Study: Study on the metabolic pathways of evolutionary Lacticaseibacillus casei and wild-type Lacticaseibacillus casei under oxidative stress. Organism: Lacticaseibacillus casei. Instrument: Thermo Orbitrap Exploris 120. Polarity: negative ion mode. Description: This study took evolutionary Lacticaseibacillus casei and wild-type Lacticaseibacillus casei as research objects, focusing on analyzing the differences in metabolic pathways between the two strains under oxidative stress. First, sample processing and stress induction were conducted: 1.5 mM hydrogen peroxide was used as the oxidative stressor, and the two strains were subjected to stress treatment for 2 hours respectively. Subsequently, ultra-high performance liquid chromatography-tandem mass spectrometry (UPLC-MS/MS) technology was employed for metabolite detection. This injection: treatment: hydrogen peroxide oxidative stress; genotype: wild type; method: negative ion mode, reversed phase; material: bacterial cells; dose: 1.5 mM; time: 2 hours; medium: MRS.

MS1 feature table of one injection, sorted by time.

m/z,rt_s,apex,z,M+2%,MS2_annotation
351.203,391,4.9e6,1,5,
363.203,391,9.4e6,1,5,
144.923,396,3.3e7,-,-,
101.934,398,9.0e6,-,-,
98.939,398,4.1e6,-,-,
134.895,400,1.3e7,-,-,
98.939,400,4.2e6,-,-,
144.923,400,3.4e7,-,-,
145.924,400,3.9e6,-,-,
100.934,402,7.9e7,-,-,
116.929,402,3.5e7,-,-,
101.934,402,9.2e6,-,-,
117.929,402,4.0e6,-,-,
339.233,403,5.7e6,1,3,
136.892,404,4.0e6,-,-,
116.929,404,3.5e7,-,-,
98.939,404,4.3e6,-,-,
98.939,408,4.2e6,-,-,
144.923,408,3.5e7,-,-,
134.895,408,1.4e7,-,-,
112.986,409,4.2e6,-,-,
98.939,409,4.1e6,-,-,
392.317,411,4.5e6,1,5,
98.939,414,4.4e6,-,-,
102.932,416,4.0e6,-,-,
312.836,417,4.9e6,1,-,
132.923,417,3.7e6,-,-,
100.934,418,1.6e8,1,1,
144.923,418,6.6e7,1,1,
116.929,418,5.2e7,-,-,
101.934,418,1.8e7,1,1,
115.921,418,1.6e7,-,-,
379.158,418,1.6e7,1,4,
98.939,418,8.6e6,-,-,
145.924,418,7.6e6,1,-,
117.929,418,6.3e6,-,-,
726.626,418,5.2e6,1,17,C43H84NO7-
716.597,418,3.8e6,1,44,
700.610,418,3.5e6,-,-,C41H82NO7-
134.895,418,2.6e7,-,-,
136.892,418,7.9e6,-,-,
98.939,418,7.6e6,-,-,
369.205,420,1.3e8,1,38,
379.234,421,5.2e8,1,6,
333.229,421,1.1e8,1,6,C17H33O6-
433.154,421,4.9e6,1,12,
101.934,424,1.1e7,-,-,
98.939,431,4.5e6,-,-,
144.923,433,3.6e7,-,-,
98.939,433,4.5e6,-,-,
134.895,433,1.1e7,-,-,
383.189,433,4.3e6,1,-,
98.939,434,4.6e6,-,-,
116.929,436,4.3e7,-,-,
265.148,438,8.2e6,1,5,
145.924,440,3.8e6,-,-,
340.859,441,1.0e7,1,78,
192.929,441,6.2e6,1,39,
146.923,442,6.8e6,1,43,
102.934,442,4.1e6,-,-,
174.956,444,9.7e6,1,2,
246.886,444,3.5e6,-,-,
114.934,446,6.7e6,-,-,
116.928,447,1.8e8,1,3,
134.895,447,1.0e7,-,-,
114.934,447,9.4e6,-,-,
295.736,447,4.3e6,1,-,
117.929,448,2.2e7,1,1,
297.733,448,5.4e6,1,45,
116.928,448,1.9e8,1,3,
112.986,448,1.5e7,-,-,
114.934,448,9.1e6,-,-,
216.854,449,3.7e7,-,-,
234.820,449,8.0e6,-,-,
217.854,449,8.0e6,1,-,
316.779,449,6.7e6,1,-,
200.859,449,5.2e6,-,-,
214.859,449,3.8e6,1,-,
89.024,453,7.2e6,-,-,
89.024,463,9.7e6,-,-,
89.024,469,1.2e7,-,-,
89.024,478,1.5e7,-,-,
